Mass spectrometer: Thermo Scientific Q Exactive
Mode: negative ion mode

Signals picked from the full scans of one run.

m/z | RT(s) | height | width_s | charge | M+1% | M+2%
182.057 | 405 | 1.0e5 | 43 | - | - | -
220.147 | 405 | 5.8e4 | 37 | - | - | -
242.042 | 405 | 4.3e4 | 35 | - | - | -
153.059 | 405 | 3.9e4 | 33 | - | - | -
294.179 | 406 | 4.5e5 | 37 | - | - | -
167.997 | 406 | 2.5e5 | 13 | - | - | -
121.032 | 406 | 2.0e5 | 46 | - | - | -
426.988 | 406 | 6.0e4 | 19 | - | - | -
731.001 | 406 | 3.9e4 | 30 | - | - | -
236.105 | 408 | 2.3e5 | 37 | - | - | -
211.036 | 408 | 9.8e4 | 36 | - | - | -
223.038 | 408 | 5.1e4 | 46 | - | - | -
89.035 | 408 | 4.4e4 | 64 | - | - | -
89.043 | 409 | 1.5e5 | 48 | - | - | -
220.031 | 410 | 2.9e5 | 50 | - | - | -
92.034 | 412 | 3.7e5 | 49 | - | - | -
189.036 | 412 | 6.6e4 | 60 | - | - | -
106.041 | 413 | 1.5e5 | 12 | - | - | -
168.135 | 413 | 1.5e5 | 17 | - | - | -
117.038 | 413 | 6.4e4 | 42 | - | - | -
74.024 | 415 | 2.8e5 | 48 | - | - | -
183.041 | 415 | 5.3e4 | 35 | - | - | -
150.114 | 415 | 5.1e4 | 22 | - | - | -
375.114 | 415 | 4.7e4 | 29 | - | - | -
78.919 | 415 | 4.6e4 | 22 | - | - | -
219.141 | 416 | 1.1e5 | 27 | - | - | -
218.934 | 419 | 1.1e5 | 34 | - | - | -
328.168 | 419 | 6.4e4 | 52 | - | - | -
215.070 | 420 | 5.5e4 | 17 | - | - | -
220.929 | 420 | 3.9e4 | 40 | - | - | -
179.035 | 422 | 1.0e5 | 12 | - | - | -
165.055 | 422 | 9.0e4 | 10 | - | - | -
309.088 | 423 | 4.3e4 | 7 | - | - | -
135.020 | 425 | 7.5e4 | 6 | - | - | -
91.030 | 425 | 7.1e4 | 6 | - | - | -
179.094 | 425 | 6.4e4 | 17 | - | - | -
393.067 | 425 | 4.6e4 | 13 | - | - | -
225.099 | 425 | 4.4e4 | 12 | - | - | -
149.024 | 426 | 2.3e5 | 46 | - | - | -
137.083 | 426 | 1.6e5 | 14 | - | - | -
391.070 | 426 | 1.6e5 | 13 | - | - | -
885.549 | 426 | 1.5e5 | 6 | - | - | -
241.030 | 426 | 1.2e5 | 12 | - | - | -
327.181 | 426 | 9.6e4 | 7 | - | - | -
108.057 | 426 | 5.4e4 | 10 | - | - | -
127.897 | 428 | 4.3e5 | 78 | - | - | -
311.104 | 428 | 9.6e4 | 6 | - | - | -
243.046 | 428 | 8.1e4 | 11 | - | - | -
171.102 | 428 | 7.0e4 | 12 | - | - | -
188.023 | 428 | 6.0e4 | 36 | - | - | -
212.835 | 428 | 4.5e4 | 33 | - | - | -
345.087 | 429 | 4.3e5 | 7 | 1 | 13 | -
252.054 | 429 | 3.0e5 | 7 | - | - | -
206.082 | 429 | 2.6e5 | 6 | - | - | -
216.078 | 429 | 1.5e5 | 7 | - | - | -
172.088 | 429 | 1.5e5 | 7 | - | - | -
254.052 | 429 | 1.0e5 | 7 | - | - | -
327.077 | 429 | 6.7e4 | 9 | - | - | -
251.115 | 429 | 5.9e4 | 13 | - | - | -
136.863 | 431 | 3.2e5 | 32 | - | - | -
147.066 | 431 | 1.1e5 | 16 | - | - | -
188.035 | 431 | 9.4e4 | 10 | - | - | -
927.008 | 431 | 7.8e4 | 29 | - | - | -
621.000 | 431 | 6.2e4 | 76 | - | - | -
981.343 | 431 | 5.8e4 | 26 | - | - | -
138.860 | 431 | 5.7e4 | 20 | - | - | -
566.999 | 431 | 4.3e4 | 21 | - | - | -
224.165 | 432 | 1.7e5 | 11 | - | - | -
785.003 | 432 | 1.6e5 | 30 | - | - | -
136.862 | 432 | 1.2e5 | 22 | - | - | -
140.922 | 432 | 1.2e5 | 29 | - | - | -
874.672 | 432 | 1.1e5 | 7 | - | - | -
142.918 | 432 | 1.1e5 | 27 | - | - | -
70.927 | 432 | 1.1e5 | 26 | - | - | -
195.888 | 432 | 9.5e4 | 33 | - | - | -
786.333 | 432 | 8.9e4 | 33 | - | - | -
786.999 | 432 | 7.9e4 | 29 | - | - | -
193.893 | 432 | 7.0e4 | 24 | - | - | -
782.006 | 432 | 6.8e4 | 33 | - | - | -
600.489 | 432 | 6.4e4 | 26 | - | - | -
178.051 | 432 | 5.6e4 | 6 | - | - | -
379.490 | 432 | 5.5e4 | 23 | - | - | -
757.502 | 432 | 4.7e4 | 13 | - | - | -
838.005 | 433 | 3.7e5 | 34 | 1 | 48 | 56
623.996 | 433 | 2.0e5 | 32 | - | - | -
487.494 | 433 | 1.9e5 | 30 | - | - | -
300.984 | 433 | 1.8e5 | 27 | - | - | -
597.494 | 433 | 1.8e5 | 34 | - | - | -
621.999 | 433 | 1.7e5 | 33 | - | - | -
622.997 | 433 | 1.5e5 | 37 | - | - | -
624.994 | 433 | 1.5e5 | 37 | - | - | -
519.986 | 433 | 1.4e5 | 30 | - | - | -
595.497 | 433 | 1.4e5 | 37 | - | - | -
594.498 | 433 | 1.2e5 | 30 | - | - | -
598.493 | 433 | 1.2e5 | 36 | - | - | -
625.993 | 433 | 1.2e5 | 39 | - | - | -
676.999 | 433 | 1.1e5 | 27 | - | - | -
569.994 | 433 | 1.0e5 | 29 | - | - | -
545.489 | 433 | 1.0e5 | 32 | - | - | -
675.002 | 433 | 6.8e4 | 33 | - | - | -
944.510 | 433 | 5.2e4 | 16 | - | - | -
916.511 | 433 | 4.8e4 | 22 | - | - | -
235.049 | 433 | 4.8e4 | 10 | - | - | -
620.002 | 433 | 4.5e4 | 19 | - | - | -
841.334 | 433 | 4.3e4 | 14 | - | - | -
198.934 | 433 | 4.0e4 | 6 | - | - | -
678.331 | 435 | 9.6e4 | 29 | - | - | -
495.662 | 435 | 9.5e4 | 27 | - | - | -
695.666 | 435 | 7.8e4 | 30 | - | - | -
784.004 | 435 | 7.2e4 | 30 | - | - | -
927.674 | 435 | 6.7e4 | 31 | - | - | -
409.092 | 435 | 6.3e4 | 6 | - | - | -
841.999 | 435 | 6.2e4 | 34 | - | - | -
200.931 | 435 | 5.4e4 | 42 | - | - | -
233.950 | 435 | 4.5e4 | 30 | - | - | -
819.672 | 435 | 4.3e4 | 33 | - | - | -
172.098 | 436 | 4.5e5 | 9 | - | - | -
839.337 | 436 | 1.4e5 | 32 | - | - | -
570.992 | 436 | 1.1e5 | 30 | - | - | -
767.335 | 436 | 9.8e4 | 27 | - | - | -
194.976 | 436 | 9.1e4 | 27 | - | - | -
943.012 | 436 | 6.7e4 | 32 | - | - | -
786.000 | 436 | 6.7e4 | 32 | - | - | -
947.007 | 436 | 6.0e4 | 23 | - | - | -
891.006 | 436 | 5.8e4 | 19 | - | - | -
818.340 | 436 | 5.4e4 | 14 | - | - | -
233.045 | 436 | 5.2e4 | 24 | - | - | -
235.005 | 436 | 4.6e4 | 52 | - | - | -
517.989 | 438 | 3.9e5 | 30 | - | - | -
428.319 | 438 | 2.5e5 | 27 | - | - | -
516.990 | 438 | 2.3e5 | 29 | - | - | -
443.990 | 438 | 1.7e5 | 27 | - | - | -
481.322 | 438 | 1.5e5 | 26 | - | - | -
413.980 | 438 | 1.3e5 | 30 | - | - | -
439.483 | 438 | 1.3e5 | 16 | 1 | 37 | -
730.668 | 438 | 9.5e4 | 31 | - | - | -
87.946 | 438 | 8.7e4 | 26 | - | - | -
329.981 | 438 | 8.5e4 | 30 | - | - | -
555.322 | 438 | 6.5e4 | 26 | - | - | -
942.014 | 438 | 6.5e4 | 27 | - | - | -
838.339 | 438 | 6.0e4 | 20 | - | - | -
768.667 | 438 | 5.5e4 | 31 | - | - | -
435.489 | 439 | 3.7e5 | 30 | - | - | -
836.008 | 439 | 2.8e5 | 33 | - | - | -
731.333 | 439 | 9.0e4 | 29 | - | - | -
639.667 | 439 | 6.8e4 | 27 | - | - | -
499.988 | 439 | 6.6e4 | 21 | - | - | -
626.991 | 439 | 5.9e4 | 40 | - | - | -
448.650 | 439 | 5.6e4 | 19 | - | - | -
349.996 | 439 | 5.5e4 | 34 | - | - | -
217.062 | 439 | 5.4e4 | 14 | - | - | -
198.970 | 439 | 5.2e4 | 29 | - | - | -
703.500 | 439 | 5.0e4 | 23 | - | - | -
819.006 | 439 | 4.9e4 | 23 | - | - | -
332.478 | 441 | 3.7e5 | 30 | - | - | -
274.482 | 441 | 1.8e5 | 27 | - | - | -
596.495 | 441 | 1.7e5 | 34 | - | - | -
642.329 | 441 | 1.2e5 | 27 | - | - | -
766.669 | 441 | 1.1e5 | 27 | - | - | -
768.000 | 441 | 1.0e5 | 19 | - | - | -
519.320 | 441 | 9.6e4 | 14 | - | - | -
541.495 | 441 | 9.5e4 | 30 | - | - | -
141.973 | 441 | 8.1e4 | 29 | - | - | -
356.483 | 441 | 8.0e4 | 30 | - | - | -
197.958 | 441 | 6.4e4 | 37 | - | - | -
89.942 | 441 | 6.0e4 | 23 | - | - | -
943.512 | 441 | 5.2e4 | 20 | - | - | -
331.978 | 441 | 4.8e4 | 23 | - | - | -
467.981 | 441 | 4.1e4 | 17 | - | - | -
784.336 | 442 | 1.5e5 | 30 | - | - | -
544.490 | 442 | 1.2e5 | 32 | - | - | -
802.004 | 442 | 1.1e5 | 27 | - | - | -
642.995 | 442 | 9.8e4 | 30 | - | - | -
873.340 | 442 | 9.1e4 | 33 | - | - | -
872.008 | 442 | 7.8e4 | 30 | - | - | -
800.007 | 442 | 6.8e4 | 24 | - | - | -
348.997 | 442 | 4.9e4 | 43 | - | - | -
980.676 | 442 | 4.6e4 | 17 | - | - | -
924.345 | 442 | 4.2e4 | 16 | - | - | -
198.954 | 443 | 2.7e5 | 36 | - | - | -
426.322 | 443 | 2.0e5 | 27 | - | - | -
838.671 | 443 | 1.9e5 | 30 | - | - | -
333.477 | 443 | 1.6e5 | 30 | - | - | -
458.995 | 443 | 1.5e5 | 32 | - | - | -
641.663 | 443 | 1.3e5 | 27 | - | - | -
190.054 | 443 | 1.1e5 | 6 | - | - | -
357.481 | 443 | 9.9e4 | 7 | - | - | -
605.662 | 443 | 9.6e4 | 27 | - | - | -
433.492 | 443 | 9.3e4 | 29 | - | - | -
781.673 | 443 | 9.3e4 | 30 | - | - | -
447.984 | 443 | 8.9e4 | 24 | - | - | -
276.931 | 443 | 8.9e4 | 37 | - | - | -
840.668 | 443 | 8.9e4 | 32 | 3 | 89 | -
129.940 | 443 | 7.9e4 | 30 | - | - | -
180.946 | 443 | 7.5e4 | 36 | - | - | -
330.980 | 443 | 7.0e4 | 32 | - | - | -
728.003 | 443 | 6.4e4 | 29 | - | - | -
465.651 | 443 | 4.6e4 | 20 | - | - | -
835.508 | 443 | 4.3e4 | 20 | - | - | -
890.009 | 443 | 4.3e4 | 10 | - | - | -
